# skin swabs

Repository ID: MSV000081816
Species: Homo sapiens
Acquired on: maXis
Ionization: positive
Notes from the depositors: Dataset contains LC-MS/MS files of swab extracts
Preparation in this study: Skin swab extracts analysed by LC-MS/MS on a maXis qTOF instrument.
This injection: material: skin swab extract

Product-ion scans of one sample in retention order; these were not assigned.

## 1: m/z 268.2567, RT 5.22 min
250.2499 35
236.0841 48
227.0880 60
226.2177 42
181.1202 24
160.0409 8
138.0354 60
119.0839 52
109.0993 41
107.0852 100
97.1026 32

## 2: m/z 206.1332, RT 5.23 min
206.1370 100
203.0268 11
170.1147 24
169.0991 9
142.0804 4
76.0745 10

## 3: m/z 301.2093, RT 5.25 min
299.1159 16
285.2139 21
283.1998 30
266.0531 21
257.1870 16
256.2138 25
255.2146 100
252.2765 21
241.1936 51
241.1334 20
232.9588 22
222.1589 21
219.1408 22
218.1387 39
217.1187 24
213.1728 27
212.1736 23
201.1266 17
199.1462 21
185.1353 26
174.1397 14
172.1205 20
171.1197 37
170.1062 23
135.0803 13
123.1156 24
109.1077 4
107.0825 22
105.0735 24

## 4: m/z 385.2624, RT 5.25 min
385.2668 9
203.1026 33
186.0942 8
185.0920 100
175.1102 15

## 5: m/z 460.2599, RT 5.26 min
449.8216 22
441.3361 9
419.1398 9
416.2342 13
415.2047 100
400.2143 17
398.2742 18
397.1984 10
394.1336 15
391.1316 11
363.1494 11
351.7525 18
343.1628 17
325.1425 21
311.1484 14
297.1665 16
285.1486 13
281.1404 17
249.0583 26
234.9534 14
214.8971 14
194.8775 9
193.9395 8
183.1352 22
147.0625 13
135.0899 19
133.0891 20
129.0509 15
120.0878 12
119.0847 51
117.1070 10
107.0849 15
104.0650 22
103.0776 11
102.0525 18
87.0704 20

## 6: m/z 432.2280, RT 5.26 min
416.2217 35
415.2710 15
415.2119 97
413.1280 9
407.1893 16
404.2117 9
372.8791 11
346.8875 8
333.1624 9
320.7165 8
318.2047 11
313.1606 17
298.2704 7
295.8912 9
282.1425 10
281.1398 31
273.2488 9
261.0580 16
254.0845 13
253.2237 13
242.2089 10
229.0773 9
228.1231 20
185.1292 8
182.9500 7
178.1304 9
147.0677 15
135.0813 41
121.0356 11
120.1069 13
120.0883 12
119.0847 100
103.0375 15
101.0597 13
98.9188 17
81.0647 15

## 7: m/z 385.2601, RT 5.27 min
385.2646 20
383.0969 5
365.1613 5
365.1256 10
363.1761 7
349.1995 7
343.2317 7
343.1842 6
342.2087 7
341.2045 8
327.1834 4
327.1374 6
318.2228 6
297.1521 6
288.9593 5
268.8686 10
268.2687 10
263.2014 7
255.1137 8
228.1859 13
221.1007 6
203.0976 22
195.1030 11
186.0834 8
185.0905 100
182.1571 8
175.1044 12
131.1177 8

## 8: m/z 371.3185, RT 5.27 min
371.3226 12
369.2968 5
369.1760 5
368.1453 6
355.0703 7
336.2230 5
327.2614 5
311.2262 5
295.1590 5
288.2174 9
287.2114 6
283.1696 7
269.2639 11
268.2600 100
268.1868 3
254.0878 4
253.2134 6
235.0958 6
191.1784 7
155.1085 7
89.0581 12

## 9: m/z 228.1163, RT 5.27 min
228.1194 100
191.1827 5
182.0899 29
145.9293 17
114.9741 15
97.9920 16

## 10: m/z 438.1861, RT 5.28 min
436.3232 55
436.2866 43
422.2802 66
420.2477 63
411.2973 100
408.2616 70
401.1658 45
397.8571 76
396.1743 51
395.2239 34
367.4077 17
335.1966 55
318.1150 62
276.0512 83
275.2015 62
268.2653 54
258.1729 74
246.9422 46
239.1441 64
187.0871 55
147.1037 57
111.1145 58

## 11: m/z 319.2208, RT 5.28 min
317.2164 32
303.2345 9
303.1949 8
303.0694 11
292.2414 14
281.1669 12
275.1927 13
273.2459 23
273.2162 100
272.2231 12
263.2335 11
261.0022 14
259.2082 9
257.2003 13
257.1284 8
255.2097 9
254.9942 15
237.1856 13
231.1781 25
225.1253 9
213.2014 13
213.1719 15
205.1939 13
197.1267 13
189.1212 8
187.0956 16
186.1458 12
150.0974 13
145.0986 16
133.0988 17
123.1171 22
123.0773 11
111.1201 14
109.1001 15
97.1037 11
95.0826 16

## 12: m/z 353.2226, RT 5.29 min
351.2862 4
351.2441 9
336.3023 4
335.2223 29
335.1566 11
331.3067 14
324.8748 7
319.6864 5
319.2253 12
307.2309 30
301.2211 8
295.1911 9
290.1768 11
289.2136 13
274.2215 5
273.2072 19
273.1797 8
271.2056 23
270.1633 4
254.1980 11
253.1690 5
243.2094 10
199.1420 7
193.1226 9
187.0353 13
177.1233 10
175.1469 5
168.1062 6
167.1041 100
109.1009 9
89.0572 4

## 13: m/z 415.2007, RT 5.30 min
413.2805 19
413.2488 15
400.1974 28
396.2258 21
393.1889 17
392.0931 29
388.2832 18
377.3062 33
377.1757 19
372.1600 24
371.2191 11
358.2132 28
357.2008 31
355.1860 27
353.2784 17
353.1290 25
340.8639 43
318.1931 27
272.9793 24
229.9372 14
191.1148 4
181.1231 19
132.0391 7
131.9765 22
129.0523 33
127.0391 37
119.0853 100
113.9618 72
80.9474 4

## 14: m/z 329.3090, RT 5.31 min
313.1786 4
311.2140 5
269.2623 9
268.2629 100
254.1059 3
251.1928 5
211.2055 5
163.0009 3
85.0909 4

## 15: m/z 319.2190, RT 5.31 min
317.3394 63
317.2440 61
317.2052 35
316.1392 16
303.1144 30
301.2146 96
291.2287 49
286.8936 19
275.2388 43
273.2208 63
272.8666 53
262.1466 54
259.1556 35
257.2484 14
253.1880 53
247.2346 56
245.2360 53
244.2186 52
239.1973 46
235.0930 9
228.8259 52
219.2121 32
213.1594 35
197.0622 58
193.1257 40
179.1005 53
175.1485 63
173.1355 37
163.1452 70
159.1126 35
113.1016 50
109.0995 53
95.0861 100

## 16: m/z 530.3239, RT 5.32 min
528.3714 28
527.3538 15
523.3801 29
517.3334 22
517.2890 17
509.3462 24
451.3775 22
450.3781 100
441.2265 16
420.2323 14
417.1800 19
406.3562 34
396.2147 18
385.0851 19
332.1447 20
325.1648 17
325.1382 18
323.1963 21
319.2235 17
301.1630 28
298.8526 22
287.2005 21
270.2385 19
265.1454 26
230.0789 16
228.1167 23
225.0538 27
223.9329 17
212.2386 58
203.1628 16
199.1518 15
186.1515 24
159.1172 23
147.1123 17
133.0859 52
124.9996 24

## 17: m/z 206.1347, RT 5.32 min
188.1272 47
170.1187 100
102.0600 32

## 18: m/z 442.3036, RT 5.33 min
440.7762 30
439.2331 28
423.2858 11
419.1795 19
417.1754 16
401.1681 26
400.1099 20
397.1798 19
396.1706 100
395.0971 23
382.3683 25
379.3440 9
379.1661 39
378.1505 28
362.3312 28
362.1491 41
351.1429 24
336.2533 23
319.1206 43
314.2764 32
312.1420 20
295.2215 21
252.1563 30
235.1108 30
173.0807 38
172.9421 36
149.1299 19
129.0911 29
119.0839 34
118.0861 26
101.0578 39
87.0771 27

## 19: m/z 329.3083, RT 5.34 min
327.2567 11
327.1920 6
304.2800 11
292.2159 9
291.2703 10
290.8900 10
283.1916 18
283.1700 12
273.2665 12
269.2694 10
268.2621 100
251.0806 10
235.1494 10
225.1630 11
190.0343 7
133.0980 18
83.0842 9

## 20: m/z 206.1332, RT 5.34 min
189.8884 7
189.1279 46
188.1287 34
170.1141 30
113.0590 44
102.0548 100

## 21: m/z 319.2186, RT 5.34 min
319.2166 25
317.2012 49
303.1880 37
302.2110 24
301.2141 48
289.2167 15
275.1957 20
274.2257 11
273.2690 12
273.2206 100
272.2090 19
271.2032 57
260.0612 14
257.1960 18
256.2162 13
239.1780 19
238.0362 12
229.1932 28
219.0866 14
216.1853 14
209.1356 16
205.1297 11
196.0796 18
193.1216 13
191.1415 27
173.1272 16
171.1214 13
169.1002 14
167.1029 12
164.1142 14
161.1331 16
160.1231 15
149.1351 12
147.1164 30
123.1161 17
107.0833 16

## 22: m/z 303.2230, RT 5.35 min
301.3079 11
301.2138 70
301.1862 29
299.8987 15
287.1965 11
285.1784 16
280.8783 23
259.2049 18
258.2260 24
257.2246 100
256.1654 19
255.2111 22
255.1685 19
247.1640 18
239.1116 20
230.9386 20
225.1212 9
217.1248 14
215.1801 13
201.1561 14
199.1134 21
195.0968 16
193.1266 14
173.1295 25
159.1198 20
149.1422 34
137.1393 14
121.0560 11
120.1034 10
120.0625 27
97.0542 21
93.0816 21

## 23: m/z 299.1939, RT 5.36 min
297.1775 4
297.1422 6
283.1946 7
281.1870 11
261.2285 4
257.1489 6
255.2030 4
254.1954 3
253.1939 100
245.1898 4
239.1851 8
239.1454 12
228.2168 4
223.1567 5
212.1528 5
211.1471 11
197.1972 5
185.1315 7
183.1195 8
173.1262 4
161.0925 4
160.1192 4
159.1165 9
155.0844 3
135.1133 5
133.0634 6
131.0969 6
127.0722 5
115.0769 5
93.0713 5
89.0615 5

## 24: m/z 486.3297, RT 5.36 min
486.3364 100
484.3459 4
484.1054 4
473.2943 2
467.3207 3
464.1671 5
447.1176 3
443.3294 4
433.2401 2
433.1181 3
429.1147 4
423.2907 4
422.9629 4
413.3084 3
402.1693 4
383.2513 4
380.2736 4
371.1663 5
365.2180 3
349.1974 3
328.2291 5
326.1489 5
323.0630 3
283.1792 2
279.9050 2
257.0792 3
239.1850 3
233.1365 3
219.1356 5
207.1770 5
199.1650 5
191.1398 5
189.0405 2
179.1060 4
151.0872 6
147.0768 7

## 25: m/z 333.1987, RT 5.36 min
333.2036 37
328.2271 7
315.1964 11
305.2097 7
297.1928 8
288.2116 21
287.1985 60
271.2035 7
269.1935 23
259.2028 6
259.1304 10
253.2119 8
251.1807 6
245.1836 7
243.1781 14
241.1953 8
231.1353 5
227.2204 10
227.1392 11
226.2132 100
217.1133 9
216.1487 7
213.1275 14
210.1371 7
189.1294 10
187.1160 7
183.1735 6
177.1010 7
175.1119 6
172.1197 7
162.9233 7
141.0886 5
105.0738 5
95.0845 5

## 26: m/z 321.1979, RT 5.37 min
319.2283 43
304.1945 14
303.1937 100
302.2188 15
296.2526 9
286.1995 12
286.1596 8
285.1824 23
274.2202 14
273.2237 33
265.1684 9
258.1969 9
257.1902 27
247.1644 9
247.1300 9
245.2213 11
241.1951 11
239.1776 15
232.2177 11
231.2173 10
229.1899 21
219.1719 10
215.1769 9
203.1849 11
201.1725 11
197.2362 13
189.1582 8
183.1155 15
179.1003 9
166.1317 9
157.0982 9
150.0961 9
147.1140 8
145.1030 12
120.9574 9
97.1016 8

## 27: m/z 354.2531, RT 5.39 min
338.0195 58
332.3010 84
319.1933 85
318.1430 64
314.2557 59
311.2327 82
311.1841 79
311.1633 61
305.1447 24
293.1993 53
289.2126 62
274.2290 53
257.1540 70
241.1971 100
193.1224 86
134.0918 75
131.0833 76

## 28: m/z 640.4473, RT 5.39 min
617.7232 10
596.4410 23
578.4591 6
578.4158 9
535.4120 5
534.3962 19
491.3758 11
490.3768 45
458.2972 6
447.3508 28
446.3455 100
419.2783 6
413.1772 6
404.3651 6
404.3117 6
403.3249 22
402.3217 61
379.1965 7
360.2289 8
359.2168 16
358.2941 25
356.0833 8
355.1869 8
347.1850 6
337.1702 7
325.1488 7
323.2538 10
314.2716 23
303.2169 8
263.1712 7
206.0590 10
166.0879 6
149.0289 7
133.0874 8
116.9178 6
87.0459 6

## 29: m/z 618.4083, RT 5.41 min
615.9102 49
596.3358 41
595.0927 37
573.3344 45
531.3585 34
530.3564 48
522.3291 39
519.2664 37
501.0294 37
478.2372 48
477.9854 37
457.3046 36
455.9885 42
387.2490 36
350.3412 38
344.1849 39
336.9522 43
323.2538 33
315.1175 34
311.1281 48
303.1551 100
300.2019 45
281.0934 42
278.8298 43
277.1013 48
267.0930 40
261.1303 35
241.0863 36
189.1562 36
185.9785 36
182.9696 38
177.1140 72
141.0909 40
133.0874 40
102.0638 57
101.0666 48

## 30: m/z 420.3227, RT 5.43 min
418.3360 11
398.1344 7
396.1703 10
383.2599 5
382.3352 4
341.1064 5
273.0393 3
254.2136 5
241.1307 5
238.1631 7
229.9316 7
227.2883 5
227.2499 10
227.2203 23
226.2168 100
211.9272 6
187.0634 3
177.1113 5
161.1312 6
149.0221 7
137.1575 10
97.0662 7
89.0608 11

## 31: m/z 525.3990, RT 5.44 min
523.3361 18
523.1538 10
522.6028 14
522.4096 7
510.3850 10
509.3917 31
509.3307 7
508.3861 100
419.1176 12
416.2098 7
383.2301 8
377.2143 8
362.2606 8
335.2182 9
327.1953 9
326.2090 10
323.2613 9
278.1985 10
270.2400 9
265.1645 8
249.1938 7
241.1772 11
228.8937 7
227.2243 22
226.2539 8
226.2156 96
201.1613 9
191.1358 10
177.1238 10
177.1063 7
161.0989 9
147.0969 11
133.0877 9
103.0805 10
101.0984 11
89.0566 12

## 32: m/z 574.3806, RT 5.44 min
572.3906 9
572.3455 18
572.2591 7
571.3376 12
554.4081 9
532.2893 15
524.2025 7
513.0746 7
503.2583 13
501.3148 11
490.1644 14
430.2404 13
385.1466 7
352.1432 9
332.1612 10
331.1725 12
330.1712 15
327.2417 10
323.2032 11
320.2281 13
319.1661 10
311.1259 100
295.1904 8
291.1356 16
290.1439 12
289.1478 65
249.1790 16
247.1580 15
240.2292 9
191.1301 9
151.1105 20
123.1182 18
120.9583 22
89.0672 14
87.0789 15
87.0611 24

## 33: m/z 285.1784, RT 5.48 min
283.2652 21
269.2114 7
268.1769 49
267.1727 100
260.0611 8
257.1566 23
256.1265 27
251.2052 21
244.2287 16
243.1739 43
227.1426 13
225.1254 19
213.1674 17
207.1156 20
181.0968 11
98.9796 4
86.0709 20
85.0659 52

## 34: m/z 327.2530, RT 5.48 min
325.2621 12
325.2067 12
325.1763 16
309.2330 12
291.1977 15
286.2926 6
283.1679 10
270.2415 12
269.2230 13
265.0886 6
248.2522 9
235.2016 11
228.2206 7
227.2236 19
226.2164 100
217.1854 22
201.0876 20
183.1910 16
180.0871 17
153.1228 14
145.0935 20
129.0712 11
117.0897 18
111.0764 15

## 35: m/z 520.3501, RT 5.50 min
517.3210 36
517.2869 26
498.3569 37
487.7966 54
485.3324 64
481.2639 47
479.3257 39
478.9864 31
474.2624 47
473.1353 48
461.2475 35
459.3231 51
458.3202 38
457.3154 64
428.2638 31
412.3217 43
411.3228 100
386.2140 21
351.2960 55
335.2003 45
325.1320 37
315.2219 39
311.1186 33
281.2288 58
279.1476 53
249.1432 46
248.1711 46
225.1823 55
216.1227 36
193.1139 28
177.1127 41
147.0997 78
133.0836 39
125.1231 47
101.0683 77
81.0301 48

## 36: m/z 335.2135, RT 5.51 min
333.2438 15
333.2107 38
319.1844 25
318.2255 33
317.2131 45
316.2069 15
316.1344 22
299.2150 22
299.1599 20
289.2153 100
289.1463 21
271.2057 42
269.1990 12
268.0642 17
261.2145 12
245.1796 23
233.1008 23
211.1125 21
203.1390 16
168.0973 22
167.1119 29
162.0545 20
124.1178 22

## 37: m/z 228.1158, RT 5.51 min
228.1195 100
186.9575 8
103.0769 15

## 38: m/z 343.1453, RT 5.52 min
325.1414 13
222.1210 10
221.1170 100
105.0330 11

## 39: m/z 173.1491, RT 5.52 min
157.8218 4
156.0858 16
155.1234 21
135.1046 19
131.9300 26
131.1046 23
117.0894 52
103.0753 75
101.0562 21
95.0833 10
89.0584 100

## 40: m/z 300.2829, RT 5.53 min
289.2215 33
285.2910 21
283.2036 27
282.2790 19
282.2488 27
281.2330 23
281.1321 23
255.2045 22
254.2089 22
253.1936 100
247.1166 25
245.1573 24
229.1128 20
223.1422 26
211.0987 24
205.1234 20
197.1358 21
185.1350 35
134.1066 28
104.0697 29
82.9462 24
